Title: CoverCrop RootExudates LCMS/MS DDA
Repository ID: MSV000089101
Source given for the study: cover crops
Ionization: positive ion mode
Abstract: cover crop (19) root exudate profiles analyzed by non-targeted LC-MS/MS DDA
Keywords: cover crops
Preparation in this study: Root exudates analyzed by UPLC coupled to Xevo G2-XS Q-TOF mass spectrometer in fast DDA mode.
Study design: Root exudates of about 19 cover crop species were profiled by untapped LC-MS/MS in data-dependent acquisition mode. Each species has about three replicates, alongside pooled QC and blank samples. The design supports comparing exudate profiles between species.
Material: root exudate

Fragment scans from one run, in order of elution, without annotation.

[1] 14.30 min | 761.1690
#Ion m/z	Abundance
74.069	0.04
166.058	0.03
181.129	0.06
500.410	0.06
506.510	0.05
670.376	0.09
673.126	0.07
681.588	0.04
699.459	0.04
761.166	1.00

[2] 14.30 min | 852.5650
#Ion m/z	Abundance
249.182	0.03
372.108	0.03
421.302	0.04
568.796	0.04
673.772	0.03
679.098	0.06
695.461	0.03
830.295	0.03
836.639	0.06
852.556	1.00

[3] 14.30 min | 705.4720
#Ion m/z	Abundance
170.107	0.11
186.123	0.12
313.188	0.10
440.421	0.34
465.345	0.15
505.813	0.12
602.421	0.12
607.410	0.11
661.561	0.10
705.470	1.00

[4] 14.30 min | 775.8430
#Ion m/z	Abundance
100.117	0.06
118.092	0.06
286.148	0.11
311.353	0.12
335.851	0.21
383.250	0.11
551.304	0.07
592.160	0.10
631.387	0.10
775.852	1.00

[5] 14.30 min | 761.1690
#Ion m/z	Abundance
100.119	0.06
223.147	0.04
294.179	0.05
355.081	0.06
390.223	0.05
451.145	0.06
678.895	0.05
686.400	0.08
710.654	0.04
761.168	1.00

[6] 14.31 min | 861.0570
#Ion m/z	Abundance
115.077	0.07
235.202	0.05
291.224	0.03
523.412	0.04
573.309	0.02
591.469	0.03
677.423	0.03
691.247	0.03
797.746	0.03
861.055	1.00

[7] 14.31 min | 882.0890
#Ion m/z	Abundance
357.766	0.05
428.363	0.09
436.263	0.06
584.435	0.06
645.565	0.11
668.771	0.06
679.179	0.05
848.898	0.06
874.975	0.07
882.099	1.00

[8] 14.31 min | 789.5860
#Ion m/z	Abundance
157.128	0.09
164.100	0.04
185.120	0.08
251.174	0.06
505.362	0.05
563.340	0.06
671.568	0.05
710.495	0.04
748.534	0.07
789.585	1.00

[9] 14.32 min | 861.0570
#Ion m/z	Abundance
99.089	0.08
157.125	0.03
185.118	0.11
233.158	0.03
291.217	0.04
291.231	0.09
331.249	0.04
533.275	0.04
776.178	0.05
861.066	1.00

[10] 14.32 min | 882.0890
#Ion m/z	Abundance
116.058	0.04
139.109	0.03
175.131	0.07
400.805	0.06
440.123	0.05
441.304	0.03
653.449	0.04
760.620	0.05
849.542	0.03
882.092	1.00

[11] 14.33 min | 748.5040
#Ion m/z	Abundance
156.099	0.02
389.252	0.01
429.076	0.01
471.150	0.01
491.296	0.01
526.350	0.01
591.091	0.01
592.326	0.02
638.908	0.03
748.512	1.00

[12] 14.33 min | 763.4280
#Ion m/z	Abundance
100.113	0.81
186.117	0.94
231.195	0.97
463.259	0.75
493.461	0.84
554.862	0.78
585.932	0.88
691.422	0.78
735.815	1.00
740.672	0.78

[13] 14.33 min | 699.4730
#Ion m/z	Abundance
133.089	0.07
314.194	0.06
440.345	0.09
482.299	0.05
483.376	0.06
484.801	0.05
547.368	0.09
559.274	0.08
617.915	0.06
699.477	1.00

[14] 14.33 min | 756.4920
#Ion m/z	Abundance
175.135	0.05
356.890	0.06
372.751	0.24
532.523	0.07
606.408	0.06
629.903	0.07
645.375	0.12
715.452	0.08
720.509	0.06
756.497	1.00

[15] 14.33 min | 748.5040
#Ion m/z	Abundance
468.315	0.01
475.727	0.01
497.326	0.02
571.007	0.01
579.315	0.01
607.437	0.01
615.597	0.01
713.493	0.01
721.821	0.01
748.513	1.00

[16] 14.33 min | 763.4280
#Ion m/z	Abundance
101.110	0.63
165.117	0.72
331.198	0.56
432.285	0.65
663.757	0.81
664.424	1.00
679.462	0.72
698.476	0.93
701.487	0.60
736.524	0.74

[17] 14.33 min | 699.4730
#Ion m/z	Abundance
117.092	0.04
186.120	0.04
259.164	0.04
481.925	0.05
547.333	0.06
598.878	0.04
615.355	0.04
636.546	0.07
672.795	0.16
699.481	1.00

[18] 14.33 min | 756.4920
#Ion m/z	Abundance
175.129	0.07
307.237	0.06
473.309	0.06
516.838	0.05
525.200	0.07
607.008	0.13
634.511	0.06
651.458	0.06
679.455	0.05
756.496	1.00

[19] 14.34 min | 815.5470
#Ion m/z	Abundance
217.153	0.12
233.184	0.13
253.189	0.08
538.394	0.09
633.420	0.08
701.222	0.07
734.427	0.09
779.577	0.09
797.198	0.14
815.558	1.00

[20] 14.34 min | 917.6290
#Ion m/z	Abundance
309.188	0.08
488.299	0.06
572.468	0.05
720.945	0.07
799.527	0.08
806.567	0.07
852.573	0.06
869.544	0.11
881.573	0.07
917.641	1.00

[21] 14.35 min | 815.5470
#Ion m/z	Abundance
117.091	0.14
157.130	0.16
497.374	0.14
571.351	0.14
653.425	0.14
677.967	0.20
685.918	0.21
769.535	0.26
808.413	0.24
815.540	1.00

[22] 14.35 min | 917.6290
#Ion m/z	Abundance
581.442	0.07
605.487	0.06
630.426	0.17
770.492	0.07
785.809	0.07
792.973	0.08
832.577	0.11
874.620	0.09
889.622	0.12
917.623	1.00

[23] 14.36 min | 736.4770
#Ion m/z	Abundance
144.081	0.06
235.179	0.02
260.019	0.02
479.505	0.04
585.409	0.03
601.957	0.03
608.147	0.03
691.465	0.03
696.598	0.02
736.486	1.00

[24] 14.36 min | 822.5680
#Ion m/z	Abundance
100.112	0.70
230.789	0.52
500.786	0.85
609.323	0.45
636.274	0.34
654.445	0.44
759.584	1.00
781.852	0.34
795.551	0.38
815.442	0.34

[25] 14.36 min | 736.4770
#Ion m/z	Abundance
109.099	0.02
157.124	0.04
234.225	0.02
273.153	0.02
299.195	0.02
394.929	0.02
590.055	0.02
633.402	0.02
708.123	0.02
736.487	1.00

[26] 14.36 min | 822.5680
#Ion m/z	Abundance
97.039	0.64
100.119	0.62
175.127	0.67
370.813	0.67
512.397	0.67
522.425	0.98
727.484	1.00
777.356	0.93
804.128	0.74
804.689	1.00

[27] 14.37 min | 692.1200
#Ion m/z	Abundance
207.077	0.10
215.048	0.07
273.203	0.10
291.219	0.16
325.270	0.08
477.379	0.09
556.451	0.10
599.430	0.11
668.417	0.13
692.110	1.00

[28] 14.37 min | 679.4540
#Ion m/z	Abundance
151.082	0.37
209.130	0.56
389.248	0.22
437.273	0.24
455.356	0.28
554.885	0.24
605.431	0.24
633.495	0.64
660.140	0.22
679.444	1.00

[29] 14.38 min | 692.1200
#Ion m/z	Abundance
100.115	0.02
117.094	0.02
233.087	0.03
261.037	0.02
447.900	0.03
535.753	0.03
541.399	0.02
624.088	0.05
673.454	0.02
692.129	1.00

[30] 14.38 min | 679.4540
#Ion m/z	Abundance
209.131	0.93
238.145	0.72
268.181	0.93
361.033	0.72
391.384	0.86
551.334	0.86
596.199	0.72
597.435	0.72
607.442	0.72
639.437	1.00

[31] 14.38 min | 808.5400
#Ion m/z	Abundance
157.127	0.20
382.882	0.17
471.354	0.15
516.416	0.15
533.760	0.23
584.741	0.16
698.950	0.16
710.456	0.13
749.473	0.16
808.539	1.00

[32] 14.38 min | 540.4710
#Ion m/z	Abundance
133.080	0.46
177.115	1.00
221.197	0.50
263.173	0.40
283.215	0.42
317.192	0.48
321.096	0.40
399.192	0.66
485.023	0.42
523.464	0.40

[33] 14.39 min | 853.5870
#Ion m/z	Abundance
283.276	0.89
302.713	0.80
551.505	0.59
571.508	0.61
601.643	0.59
620.379	0.70
654.442	0.83
716.818	1.00
780.603	0.87
835.714	0.70

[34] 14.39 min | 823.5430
#Ion m/z	Abundance
101.075	0.06
302.702	0.06
359.239	0.08
552.515	0.06
611.400	0.08
657.662	0.07
741.103	0.07
742.965	0.06
806.624	0.09
823.555	1.00

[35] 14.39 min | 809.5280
#Ion m/z	Abundance
115.072	0.07
234.179	0.08
429.276	0.11
521.819	0.07
653.783	0.11
684.983	0.07
706.707	0.08
760.522	0.07
791.540	0.07
809.534	1.00

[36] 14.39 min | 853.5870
#Ion m/z	Abundance
206.133	0.03
208.140	0.03
238.147	0.04
311.258	0.03
464.931	0.05
673.470	0.07
702.469	0.03
771.154	0.04
808.393	0.04
853.583	1.00

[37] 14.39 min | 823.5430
#Ion m/z	Abundance
100.111	0.66
198.130	0.70
204.155	0.75
233.169	0.75
325.206	0.80
382.673	0.75
433.285	1.00
447.303	0.55
590.720	0.64
601.148	0.66

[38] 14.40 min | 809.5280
#Ion m/z	Abundance
117.098	0.10
217.200	0.09
245.007	0.09
337.265	0.06
401.173	0.07
541.033	0.14
649.420	0.08
688.116	0.06
793.556	0.07
809.533	1.00

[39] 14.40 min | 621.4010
#Ion m/z	Abundance
117.089	0.37
186.123	0.54
320.225	0.39
438.256	0.40
453.252	0.39
540.947	0.37
566.322	0.81
584.505	0.37
595.348	0.47
602.466	1.00

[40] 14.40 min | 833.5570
#Ion m/z	Abundance
207.130	0.07
221.085	0.07
227.131	0.16
284.055	0.06
347.247	0.06
483.381	0.08
676.387	0.06
763.896	0.09
781.545	0.07
833.556	1.00

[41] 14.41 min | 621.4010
#Ion m/z	Abundance
118.101	0.41
157.110	0.96
250.905	0.41
283.162	0.67
343.324	0.41
350.228	0.44
355.359	0.47
366.355	1.00
545.851	0.52
581.405	0.44

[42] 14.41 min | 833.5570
#Ion m/z	Abundance
101.067	0.34
138.964	0.09
236.143	0.12
492.275	0.13
604.475	0.16
653.433	0.10
799.617	0.10
803.532	0.16
817.646	0.15
833.552	1.00

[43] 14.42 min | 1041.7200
#Ion m/z	Abundance
359.038	0.18
462.225	0.09
702.791	0.19
737.127	0.11
820.023	0.09
874.110	0.12
875.130	0.20
948.235	0.11
1000.187	0.14
1041.715	1.00

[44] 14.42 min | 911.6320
#Ion m/z	Abundance
100.112	0.13
175.138	0.08
331.227	0.10
799.534	0.10
831.707	0.07
873.607	0.07
882.115	0.25
882.901	0.10
894.439	0.08
911.634	1.00

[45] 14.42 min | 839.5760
#Ion m/z	Abundance
59.049	0.07
177.035	0.08
262.190	0.06
273.182	0.05
277.184	0.08
425.326	0.06
430.666	0.07
499.246	0.06
552.517	0.06
839.576	1.00

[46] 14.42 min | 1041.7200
#Ion m/z	Abundance
435.114	0.11
640.021	0.09
689.496	0.08
698.479	0.11
705.069	0.12
772.496	0.09
915.092	0.13
962.748	0.09
1036.246	0.12
1041.711	1.00

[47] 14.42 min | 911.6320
#Ion m/z	Abundance
101.098	0.07
175.129	0.07
244.165	0.06
355.072	0.06
397.262	0.08
624.754	0.07
755.613	0.12
827.010	0.14
850.649	0.08
911.638	1.00

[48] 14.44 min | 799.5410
#Ion m/z	Abundance
305.872	0.04
425.307	0.02
434.685	0.02
476.839	0.02
582.456	0.03
621.507	0.03
649.520	0.03
696.218	0.03
736.203	0.03
799.544	1.00

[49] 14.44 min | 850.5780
#Ion m/z	Abundance
233.173	0.23
291.863	0.82
298.099	0.24
671.596	0.30
689.561	0.24
717.846	0.24
768.185	0.25
834.066	1.00
843.075	0.24
845.299	0.24

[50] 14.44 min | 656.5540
#Ion m/z	Abundance
115.072	0.19
318.246	0.20
371.223	0.15
446.831	0.19
464.054	0.16
563.857	0.17
623.427	0.50
633.758	0.15
638.509	0.20
656.549	1.00

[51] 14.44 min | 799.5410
#Ion m/z	Abundance
323.990	0.06
381.079	0.05
390.135	0.03
557.396	0.04
715.469	0.04
753.491	0.04
758.327	0.03
761.037	0.04
777.488	0.02
799.543	1.00

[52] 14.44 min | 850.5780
#Ion m/z	Abundance
397.296	0.42
405.294	0.50
465.338	0.43
575.959	1.00
702.454	0.45
759.872	0.42
766.010	0.68
788.507	0.40
805.760	0.43
823.523	0.38

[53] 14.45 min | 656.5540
#Ion m/z	Abundance
130.098	0.10
137.141	0.25
241.017	0.10
273.184	0.10
273.259	0.15
313.695	0.10
318.247	0.12
617.397	0.11
647.777	0.09
656.554	1.00

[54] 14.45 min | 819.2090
#Ion m/z	Abundance
244.166	0.03
525.821	0.03
532.396	0.03
705.550	0.03
735.561	0.06
757.542	0.03
776.806	0.03
777.502	0.04
798.033	0.04
819.210	1.00

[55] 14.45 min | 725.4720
#Ion m/z	Abundance
283.260	0.14
488.326	0.10
531.361	0.14
591.230	0.29
640.552	0.11
675.784	0.11
681.512	0.16
686.432	0.16
702.466	0.11
725.481	1.00

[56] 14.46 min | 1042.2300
#Ion m/z	Abundance
366.026	0.04
766.844	0.06
784.755	0.04
806.777	0.05
874.085	0.04
889.595	0.08
1000.713	0.05
1004.370	0.05
1028.683	0.04
1042.217	1.00

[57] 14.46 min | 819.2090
#Ion m/z	Abundance
331.228	0.41
432.274	0.43
500.954	0.64
560.287	0.45
625.579	0.59
777.516	0.97
778.020	0.57
778.055	1.00
778.545	0.73
813.791	0.51

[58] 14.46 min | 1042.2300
#Ion m/z	Abundance
500.876	1.00
524.427	0.28
687.807	0.53
716.813	0.33
740.492	0.35
888.614	0.28
897.573	0.33
1015.978	0.42
1037.041	0.50
1042.238	0.69

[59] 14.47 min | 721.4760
#Ion m/z	Abundance
101.096	0.07
264.088	0.05
408.313	0.04
456.316	0.05
565.581	0.07
636.566	0.04
637.518	0.04
657.949	0.07
663.473	0.06
721.475	1.00

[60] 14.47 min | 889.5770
#Ion m/z	Abundance
87.049	0.05
200.949	0.04
233.173	0.07
273.217	0.08
292.226	0.05
702.498	0.06
706.812	0.10
769.544	0.05
861.473	0.05
889.577	1.00

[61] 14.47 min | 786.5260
#Ion m/z	Abundance
103.078	0.44
157.123	0.65
233.178	0.35
301.225	0.47
380.256	0.71
591.400	0.53
673.133	0.53
703.063	1.00
745.963	0.57
771.036	0.53

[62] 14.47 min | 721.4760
#Ion m/z	Abundance
79.056	0.05
475.111	0.07
489.310	0.05
489.385	0.11
536.299	0.09
680.419	0.05
692.796	0.11
700.015	0.05
702.134	0.07
721.485	1.00

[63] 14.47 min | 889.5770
#Ion m/z	Abundance
111.943	0.03
217.184	0.03
231.153	0.04
250.005	0.04
349.258	0.03
429.088	0.03
467.225	0.04
805.509	0.04
821.468	0.03
889.575	1.00

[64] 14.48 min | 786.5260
#Ion m/z	Abundance
157.124	0.05
409.360	0.04
520.368	0.05
549.850	0.04
619.388	0.05
670.398	0.05
672.791	0.04
731.167	0.05
741.500	0.04
786.527	1.00

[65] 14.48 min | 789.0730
#Ion m/z	Abundance
117.092	1.00
123.088	0.78
131.113	0.67
155.049	0.45
537.368	0.45
590.400	0.75
655.600	0.62
679.473	0.58
759.524	0.83
789.062	1.00

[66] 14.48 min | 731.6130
#Ion m/z	Abundance
83.092	0.73
100.115	1.00
280.185	0.67
330.711	0.82
503.964	0.87
555.182	0.89
559.517	0.73
634.471	0.64
653.636	0.80
659.922	0.60

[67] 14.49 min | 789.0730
#Ion m/z	Abundance
157.122	0.69
161.124	0.45
199.128	0.45
206.136	0.46
222.155	0.42
264.181	0.51
655.957	0.53
721.497	0.46
732.809	1.00
754.916	0.62

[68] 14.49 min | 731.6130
#Ion m/z	Abundance
174.130	0.86
283.269	0.71
304.972	0.35
305.170	0.63
506.345	0.33
519.846	1.00
590.380	0.31
641.924	0.55
702.803	0.71
731.617	0.63

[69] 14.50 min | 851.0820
#Ion m/z	Abundance
169.201	0.04
373.102	0.03
526.822	0.03
564.364	0.02
584.379	0.03
590.774	0.03
638.614	0.03
675.519	0.05
740.811	0.03
851.086	1.00

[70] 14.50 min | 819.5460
#Ion m/z	Abundance
247.828	0.13
499.330	0.11
554.370	0.11
704.731	0.35
743.683	0.14
777.533	0.16
778.191	0.12
798.269	0.13
803.778	0.25
819.552	1.00

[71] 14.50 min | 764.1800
#Ion m/z	Abundance
304.207	0.44
405.304	0.50
447.286	0.31
555.855	0.27
591.389	0.31
607.411	0.28
725.378	0.29
741.536	1.00
746.696	0.52
758.825	0.28

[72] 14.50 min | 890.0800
#Ion m/z	Abundance
233.183	0.04
247.091	0.04
399.248	0.04
447.293	0.05
667.682	0.08
673.103	0.06
776.266	0.04
837.915	0.05
868.549	0.05
890.081	1.00

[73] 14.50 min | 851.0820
#Ion m/z	Abundance
216.134	0.05
355.078	0.04
370.386	0.04
371.114	0.05
507.311	0.04
578.454	0.04
690.991	0.09
793.526	0.11
824.091	0.06
851.093	1.00

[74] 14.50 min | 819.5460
#Ion m/z	Abundance
247.827	0.08
525.350	0.06
594.427	0.06
608.441	0.06
659.488	0.17
696.594	0.07
729.985	0.07
735.509	0.06
777.539	0.18
819.544	1.00

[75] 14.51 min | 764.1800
#Ion m/z	Abundance
115.074	0.43
159.142	0.66
319.297	0.59
338.216	0.48
359.728	0.45
380.234	0.55
425.780	0.64
701.518	0.86
719.762	0.50
729.551	1.00

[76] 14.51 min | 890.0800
#Ion m/z	Abundance
123.939	0.02
175.141	0.03
214.138	0.03
240.125	0.03
336.289	0.03
610.740	0.04
839.894	0.03
872.850	0.03
876.854	0.04
890.076	1.00

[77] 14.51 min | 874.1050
#Ion m/z	Abundance
873.600	0.29
874.103	1.00
874.189	0.01
874.603	0.59

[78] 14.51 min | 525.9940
#Ion m/z	Abundance
123.112	0.37
133.084	1.00
221.140	0.43
256.880	0.35
327.217	0.60
328.204	0.69
359.211	0.37
372.167	0.65
485.427	0.37
516.013	0.62

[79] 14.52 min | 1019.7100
#Ion m/z	Abundance
124.096	0.07
470.160	0.07
673.114	0.08
714.060	0.05
775.818	0.05
795.870	0.08
901.593	0.06
939.737	0.05
1013.212	0.05
1019.706	1.00

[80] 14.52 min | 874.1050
#Ion m/z	Abundance
873.600	0.29
873.655	0.01
874.103	1.00

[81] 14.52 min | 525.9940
#Ion m/z	Abundance
74.100	0.48
89.064	1.00
89.974	0.52
133.085	0.86
164.143	0.50
312.092	0.45
327.210	0.75
464.658	0.59
512.667	0.61
513.902	0.61

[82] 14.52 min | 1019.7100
#Ion m/z	Abundance
206.135	0.02
231.164	0.03
576.656	0.03
672.785	0.08
789.653	0.02
819.205	0.03
866.896	0.03
973.455	0.03
1012.058	0.02
1019.701	1.00

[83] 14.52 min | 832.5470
#Ion m/z	Abundance
173.125	1.00
355.074	0.64
356.075	0.26
563.908	0.39
688.451	0.26
749.661	0.60
761.599	0.34
804.554	0.34
810.189	0.30
832.553	0.26

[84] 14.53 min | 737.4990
#Ion m/z	Abundance
433.267	0.11
591.574	0.12
593.395	0.10
674.530	0.09
674.669	0.10
679.468	0.16
696.491	0.10
698.519	0.12
722.553	0.14
737.504	1.00

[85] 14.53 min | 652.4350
#Ion m/z	Abundance
115.091	0.22
210.148	0.24
322.705	0.26
327.976	0.24
329.185	0.24
472.331	0.47
537.323	1.00
607.383	0.64
607.409	0.23
652.444	0.29

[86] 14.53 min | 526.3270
#Ion m/z	Abundance
72.083	0.37
89.065	0.42
100.111	0.38
133.088	1.00
206.127	0.54
469.060	0.38
490.260	0.36
509.470	0.37
512.000	0.43
526.334	0.71

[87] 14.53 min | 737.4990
#Ion m/z	Abundance
394.354	0.07
412.281	0.04
445.286	0.06
448.323	0.05
487.579	0.03
519.335	0.06
540.360	0.05
603.413	0.04
716.813	0.05
737.496	1.00

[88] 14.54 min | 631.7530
#Ion m/z	Abundance
158.134	0.65
218.974	0.70
251.150	0.78
343.129	0.65
465.455	1.00
487.810	0.68
498.673	0.65
596.431	0.84
604.739	0.68
609.741	0.73

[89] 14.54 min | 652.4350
#Ion m/z	Abundance
392.184	0.30
524.095	0.22
537.304	0.22
537.328	0.95
538.322	0.65
607.405	1.00
607.423	0.29
608.390	0.81
624.412	0.43
624.441	0.27

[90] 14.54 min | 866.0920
#Ion m/z	Abundance
117.092	0.02
151.081	0.02
202.123	0.04
208.096	0.02
233.142	0.02
691.468	0.02
729.685	0.02
796.220	0.02
839.900	0.02
866.081	1.00

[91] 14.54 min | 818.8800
#Ion m/z	Abundance
52.942	0.08
193.135	0.07
266.206	0.10
271.116	0.06
703.717	0.07
778.033	0.11
789.850	0.09
803.533	0.09
813.262	0.09
818.876	1.00

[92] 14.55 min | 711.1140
#Ion m/z	Abundance
271.190	0.23
328.333	0.25
334.215	1.00
351.108	0.22
354.339	0.37
393.160	0.54
408.475	0.26
590.047	0.25
687.767	0.21
688.800	0.36

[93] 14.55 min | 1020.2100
#Ion m/z	Abundance
101.094	0.08
393.800	0.08
722.141	0.07
755.838	0.07
798.621	0.07
884.504	0.07
917.137	0.07
929.618	0.11
947.602	0.07
1020.211	1.00

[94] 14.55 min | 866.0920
#Ion m/z	Abundance
101.099	0.01
299.259	0.01
448.352	0.01
485.159	0.02
590.713	0.01
748.330	0.01
795.570	0.01
836.870	0.01
864.521	0.02
866.085	1.00

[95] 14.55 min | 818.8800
#Ion m/z	Abundance
105.076	0.14
117.093	0.09
399.266	0.13
416.954	0.07
609.397	0.09
648.927	0.09
651.422	0.15
692.124	0.11
728.461	0.08
818.879	1.00

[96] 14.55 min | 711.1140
#Ion m/z	Abundance
192.156	0.87
200.165	0.80
360.343	0.90
391.261	0.77
450.899	1.00
461.821	0.73
466.306	0.87
590.047	0.90
591.880	0.73
611.393	0.87

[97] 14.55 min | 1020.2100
#Ion m/z	Abundance
212.149	0.03
467.210	0.03
624.432	0.03
714.390	0.05
777.509	0.03
801.492	0.03
803.429	0.04
832.108	0.03
834.220	0.06
1020.198	1.00

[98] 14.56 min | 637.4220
#Ion m/z	Abundance
203.183	0.57
276.067	0.66
322.219	0.92
355.681	0.66
482.812	0.70
488.825	0.81
493.136	0.62
518.970	0.85
563.297	0.75
610.077	1.00

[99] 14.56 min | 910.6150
#Ion m/z	Abundance
117.093	0.11
131.047	0.04
220.263	0.04
341.298	0.06
477.331	0.04
510.430	0.04
645.405	0.05
746.513	0.04
907.087	0.04
910.619	1.00

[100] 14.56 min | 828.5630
#Ion m/z	Abundance
99.082	0.03
366.996	0.02
533.674	0.02
618.198	0.02
634.410	0.02
737.604	0.03
812.272	0.03
819.136	0.03
826.688	0.03
828.568	1.00

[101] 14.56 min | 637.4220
#Ion m/z	Abundance
259.175	0.33
326.286	0.29
345.277	0.33
395.247	0.30
493.334	0.59
553.164	0.65
575.504	0.48
604.117	0.40
609.401	0.80
637.413	1.00

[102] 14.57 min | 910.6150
#Ion m/z	Abundance
147.078	0.19
226.144	0.12
281.042	0.07
373.187	0.06
400.816	0.15
534.524	0.10
671.416	0.07
687.465	0.11
893.596	0.07
910.629	1.00

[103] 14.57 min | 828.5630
#Ion m/z	Abundance
108.048	0.11
121.065	0.16
194.124	0.11
464.285	0.10
526.316	0.09
606.395	0.10
713.475	0.11
736.501	0.11
781.548	0.11
828.551	1.00

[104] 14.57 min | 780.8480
#Ion m/z	Abundance
202.115	0.11
227.071	0.10
286.220	0.12
496.337	0.24
507.436	0.14
624.075	0.11
624.420	0.12
663.777	0.15
737.519	0.15
780.855	1.00

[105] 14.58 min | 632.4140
#Ion m/z	Abundance
366.058	0.18
452.772	0.35
479.024	0.22
491.057	0.21
605.756	0.23
609.407	0.21
609.738	0.56
610.084	0.19
610.433	0.42
611.301	1.00

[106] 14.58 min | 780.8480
#Ion m/z	Abundance
101.097	0.08
213.159	0.08
223.143	0.07
255.235	0.09
283.258	0.12
672.770	0.07
681.539	0.10
762.782	0.07
764.442	0.09
780.847	1.00

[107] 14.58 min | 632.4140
#Ion m/z	Abundance
313.977	0.30
334.177	0.30
364.208	0.30
461.435	0.30
489.435	0.32
532.632	0.30
609.406	0.66
609.746	1.00
610.392	0.30
632.412	0.53

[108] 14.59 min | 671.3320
#Ion m/z	Abundance
266.197	0.28
284.045	0.31
340.245	0.46
349.996	0.62
405.232	0.32
583.414	0.70
609.431	1.00
621.424	0.32
632.449	0.50
641.941	0.47

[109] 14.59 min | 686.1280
#Ion m/z	Abundance
60.050	0.39
133.091	1.00
157.107	0.41
172.108	0.74
222.101	0.63
313.701	0.45
334.138	0.38
380.749	0.56
439.280	0.51
498.330	0.37

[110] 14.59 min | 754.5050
#Ion m/z	Abundance
123.122	0.52
159.070	0.32
287.193	1.00
313.329	0.39
413.298	0.31
446.777	0.32
475.812	0.41
691.431	0.32
726.469	0.64
754.496	0.46

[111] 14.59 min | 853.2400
#Ion m/z	Abundance
69.074	0.15
357.301	0.21
370.364	0.11
397.080	0.11
561.302	0.16
645.412	0.14
699.768	0.16
724.508	0.11
825.564	0.18
853.247	1.00

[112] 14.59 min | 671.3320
#Ion m/z	Abundance
133.089	0.79
376.244	0.53
395.254	0.73
446.781	0.64
505.337	0.57
547.364	1.00
567.913	0.56
583.371	0.65
639.222	0.40
650.080	0.54

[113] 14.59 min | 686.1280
#Ion m/z	Abundance
133.084	0.64
157.119	0.46
312.266	0.35
333.206	0.46
343.012	0.41
445.286	0.84
523.458	0.40
524.478	1.00
531.388	0.46
682.381	0.49

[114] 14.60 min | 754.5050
#Ion m/z	Abundance
88.075	0.42
114.095	0.44
233.815	0.81
374.000	0.50
467.291	0.44
561.855	0.65
585.076	0.77
591.881	1.00
592.405	0.44
681.441	0.75

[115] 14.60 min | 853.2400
#Ion m/z	Abundance
59.053	0.06
157.130	0.06
200.131	0.05
226.136	0.05
343.745	0.05
510.282	0.05
766.061	0.15
824.232	0.06
846.595	0.06
853.242	1.00

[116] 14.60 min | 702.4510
#Ion m/z	Abundance
101.062	0.76
101.081	0.57
133.086	0.60
193.092	1.00
228.135	0.60
287.230	0.60
553.360	0.88
617.168	0.52
621.558	0.71
698.069	0.88

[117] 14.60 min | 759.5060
#Ion m/z	Abundance
226.966	0.81
348.205	0.85
388.195	0.81
445.764	0.89
664.901	1.00
671.438	0.78
679.457	0.85
727.478	0.89
731.808	0.85
754.499	0.81

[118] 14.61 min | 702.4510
#Ion m/z	Abundance
109.108	0.49
113.061	0.43
259.169	0.57
268.191	0.49
273.047	0.49
296.222	0.39
360.096	0.44
587.123	0.43
673.491	0.60
702.444	1.00
